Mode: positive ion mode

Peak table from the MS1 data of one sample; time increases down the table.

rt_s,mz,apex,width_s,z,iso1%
189,145.934,2.0e1,10,-,-
189,110.015,1.1e1,6,-,-
189,111.020,2.8e1,25,-,-
189,114.974,1.4e1,6,-,-
190,171.991,1.1e1,6,-,-
192,186.959,4.5e1,24,-,-
192,156.968,1.0e1,9,-,-
192,154.999,9.7e0,5,-,-
193,237.086,1.4e1,2,-,-
194,281.099,1.8e1,3,-,-
194,159.096,1.1e1,3,-,-
194,307.174,3.4e1,4,-,-
194,353.089,2.3e1,3,-,-
195,112.960,1.8e1,6,-,-
195,165.056,1.5e1,3,-,-
195,788.202,1.0e1,3,-,-
196,237.126,2.0e1,4,-,-
196,145.928,1.7e1,6,-,-
196,141.961,5.1e1,40,-,-
196,599.159,1.7e1,3,-,-
197,743.202,1.6e1,3,-,-
198,158.002,1.4e1,4,-,-
198,186.962,3.2e1,6,-,-
199,420.146,1.8e1,3,-,-
200,111.986,1.7e1,17,-,-
200,277.117,1.2e1,3,-,-
200,419.116,1.4e1,2,-,-
200,236.948,1.1e1,4,-,-
200,110.018,1.0e1,9,-,-
201,213.086,9.1e0,2,-,-
201,442.120,1.6e1,3,-,-
202,222.120,1.4e1,5,-,-
203,100.508,1.3e1,6,-,-
203,916.227,1.3e1,4,-,-
204,743.184,1.1e1,4,-,-
205,117.934,1.1e1,5,-,-
206,599.159,3.2e1,4,1,28
206,115.968,1.6e1,5,-,-
206,112.958,1.3e1,18,-,-
206,568.103,1.1e1,4,-,-
206,182.989,1.0e1,4,-,-
207,171.993,1.1e1,4,-,-
208,154.992,1.4e1,4,-,-
208,145.931,1.8e1,8,-,-
208,139.024,1.0e1,5,-,-
210,114.971,1.6e1,16,-,-
210,279.140,2.3e1,4,-,-
211,583.171,1.7e1,4,-,-
212,145.936,1.6e1,6,-,-
213,112.018,1.3e1,7,-,-
213,143.958,9.1e0,9,-,-
213,115.965,1.8e1,22,-,-
213,154.999,1.0e1,7,-,-
214,156.968,1.2e1,3,-,-
214,182.981,1.0e1,6,-,-
215,743.200,3.1e1,3,-,-
215,377.183,9.1e0,5,-,-
216,279.138,2.2e1,4,-,-
216,112.015,1.7e1,28,-,-
216,327.202,1.4e1,3,-,-
217,681.074,5.1e1,3,1,32
217,601.115,1.5e1,4,-,-
217,339.554,1.2e1,4,-,-
218,597.142,3.3e1,3,-,-
218,609.100,2.8e1,3,-,-
218,634.568,2.3e1,3,-,-
218,338.550,2.3e1,4,-,-
218,584.856,2.1e1,3,-,-
218,595.136,1.9e1,5,-,-
218,610.103,1.9e1,3,-,-
218,675.082,1.7e1,3,-,-
218,693.072,3.4e1,5,1,47
219,693.083,4.0e1,5,1,41
219,619.115,1.5e1,4,-,-
220,145.935,1.3e1,4,-,-
220,117.937,1.1e1,3,-,-
220,177.056,4.7e1,4,-,-
221,728.196,1.3e1,3,-,-
222,467.119,4.9e1,4,-,-
222,452.170,1.6e1,3,-,-
223,141.958,3.9e1,5,-,-
223,621.222,1.6e1,3,-,-
223,436.180,1.1e1,5,-,-
223,147.049,1.1e1,4,-,-
224,402.163,9.1e0,4,-,-
226,154.996,1.3e1,4,-,-
226,171.994,1.3e1,5,-,-
226,112.962,1.5e1,6,-,-
226,100.509,1.0e1,7,-,-
227,406.170,1.8e1,4,-,-
228,265.156,2.7e1,4,-,-
228,598.133,9.8e0,4,-,-
229,582.876,4.2e1,3,-,-
229,597.152,3.8e1,4,-,-
229,614.146,3.3e1,7,-,-
229,682.088,2.0e1,6,-,-
229,111.981,1.8e1,8,-,-
229,724.062,1.8e1,3,-,-
230,338.547,4.2e1,7,-,-
230,564.139,4.1e1,3,-,-
230,1794.353,1.7e1,3,-,-
230,318.533,1.2e1,4,-,-
230,186.956,3.2e1,14,-,-
231,393.208,2.8e1,2,-,-
231,388.254,1.9e1,2,-,-
231,728.221,3.0e1,2,-,-
231,159.964,1.4e1,6,-,-
231,111.986,1.3e1,5,-,-
232,339.551,1.9e1,5,-,-
232,310.050,1.4e1,5,-,-
233,583.364,4.7e1,4,-,-
233,608.599,4.4e1,2,2,98
233,1742.431,3.2e1,6,-,-
233,1216.226,2.8e1,4,-,-
233,1794.303,1.4e1,3,-,-
233,547.582,1.3e1,6,-,-
233,599.103,1.2e1,3,-,-
233,110.021,9.5e0,3,-,-
233,600.609,3.1e1,4,2,103
233,636.078,2.9e1,5,-,-
233,629.133,1.5e1,7,-,-
234,1183.252,4.6e1,2,-,-
234,1201.221,2.2e1,2,-,-
234,708.064,9.1e0,3,-,-
234,618.073,4.1e1,3,-,-
235,112.957,9.1e0,5,-,-
235,442.133,2.5e1,2,-,-
235,724.083,2.5e1,3,1,41
235,186.959,2.4e1,4,-,-
236,209.155,4.5e1,3,-,-
236,969.137,1.7e1,4,-,-
236,332.534,1.5e1,4,-,-
237,649.112,2.6e1,4,-,-
237,544.029,1.4e1,5,-,-
237,325.052,1.4e1,4,-,-
237,665.560,1.2e1,3,-,-
237,650.107,1.0e1,2,-,-
237,639.126,1.0e1,2,-,-
237,545.045,3.7e1,4,-,-
237,333.042,2.9e1,4,-,-
237,628.163,1.9e1,3,-,-
238,706.080,1.1e1,5,-,-
238,787.206,2.6e1,3,-,-
239,640.266,1.5e1,4,-,-
239,141.961,3.9e1,10,-,-
240,291.180,2.7e1,3,-,-
240,111.987,1.8e1,4,-,-
240,114.969,1.5e1,8,-,-
241,617.147,1.8e1,3,-,-
241,207.144,1.4e1,4,-,-
242,171.995,1.3e1,5,-,-
242,209.158,3.8e1,2,-,-
242,442.131,3.0e1,3,-,-
243,186.958,3.7e1,7,-,-
243,111.981,2.1e1,7,-,-
243,610.269,1.9e1,3,-,-
243,115.962,1.7e1,4,-,-
244,653.316,3.1e1,4,-,-
244,432.279,2.0e1,3,-,-
244,661.305,1.1e1,3,-,-
245,665.072,3.1e1,4,-,-
245,592.117,2.6e1,3,-,-
245,618.569,2.0e1,4,-,-
245,451.118,1.2e1,3,-,-
245,1152.293,1.1e1,3,-,-
245,664.078,3.8e1,4,-,-
245,619.078,3.6e1,2,-,-
245,154.992,1.9e1,6,-,-
245,310.041,1.6e1,3,-,-
246,788.227,3.7e1,3,-,-
247,100.508,1.2e1,6,-,-
248,503.031,2.5e1,2,-,-
248,151.043,2.1e1,4,-,-
249,592.249,1.3e1,4,-,-
249,151.039,3.0e1,4,-,-
250,1066.165,1.2e1,4,-,-
250,774.190,4.8e1,2,-,-
250,445.114,3.5e1,3,-,-
250,902.153,1.6e1,4,-,-
251,1694.453,3.5e1,2,-,-
251,1746.374,2.4e1,3,-,-
251,102.091,9.1e0,3,-,-
251,1184.222,4.6e1,2,-,-
251,593.124,4.4e1,3,-,-
251,591.612,3.4e1,3,-,-
251,618.564,3.0e1,4,1,57
251,659.089,2.6e1,3,-,-
251,112.959,1.6e1,4,-,-
252,331.051,1.7e1,3,-,-
252,145.935,1.3e1,7,-,-
252,158.008,1.0e1,5,-,-
253,171.991,1.2e1,3,-,-
253,389.186,1.0e1,6,-,-
254,757.238,3.4e1,4,-,-
254,111.983,1.8e1,3,-,-
254,361.140,1.4e1,3,-,-
255,757.218,3.0e1,4,-,-
255,592.265,1.3e1,5,-,-
256,610.268,3.6e1,4,-,-
256,331.178,2.9e1,6,-,-
